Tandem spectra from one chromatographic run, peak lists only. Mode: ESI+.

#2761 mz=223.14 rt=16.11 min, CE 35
185.08/100; 181.91/35; 205.09/28; 177.12/14; 207.13/13; 206.13/10; 199.76/9; 162.96/8; 195.13/7; 208.18/7; 203.16/6; 202.42/6; 214.18/5; 167.02/4; 165.13/4; 210.99/4; 213.50/3; 209.10/3

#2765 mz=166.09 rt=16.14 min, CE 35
120.08/100; 149.02/4

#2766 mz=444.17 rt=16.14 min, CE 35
426.15/100; 243.10/89; 424.27/28; 305.17/19; 323.10/15; 184.11/14; 306.23/9; 146.01/9; 166.18/6; 138.08/3; 245.20/3; 427.13/2

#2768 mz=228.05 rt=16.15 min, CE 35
125.01/100; 186.94/28; 209.92/19; 129.17/3; 211.07/3; 181.99/2

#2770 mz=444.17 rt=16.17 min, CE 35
243.12/100; 426.20/96; 424.27/28; 425.30/20; 427.21/18; 305.19/16; 184.05/15; 323.09/12; 306.22/11; 244.14/11; 423.24/10; 422.25/10; 146.14/9; 166.15/6; 304.35/3; 182.14/3; 280.26/2; 399.19/2

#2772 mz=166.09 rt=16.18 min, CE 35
120.05/100; 149.06/5; 124.06/3

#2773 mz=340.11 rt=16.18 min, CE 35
322.86/100; 305.15/17

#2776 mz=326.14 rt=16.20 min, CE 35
248.94/100; 308.70/65; 307.26/8; 231.13/4; 306.55/3; 250.03/2

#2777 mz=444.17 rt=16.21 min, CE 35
426.13/100; 243.11/71; 424.17/18; 184.06/11; 305.14/10; 306.19/7; 146.00/7; 323.18/5; 166.17/4; 245.23/2

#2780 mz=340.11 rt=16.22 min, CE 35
322.97/100; 305.19/15

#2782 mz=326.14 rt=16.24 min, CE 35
248.97/100; 308.80/59; 307.04/5; 231.01/4; 309.86/2; 250.13/2; 266.12/2

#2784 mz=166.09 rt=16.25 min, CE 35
120.02/100; 149.02/5; 124.09/2

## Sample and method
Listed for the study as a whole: Medicago truncatula, blank sample
Instrument: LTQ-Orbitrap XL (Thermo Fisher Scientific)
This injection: tissue: shoot; organism: Medicago truncatula; cultivar: Jemalong A17
Project: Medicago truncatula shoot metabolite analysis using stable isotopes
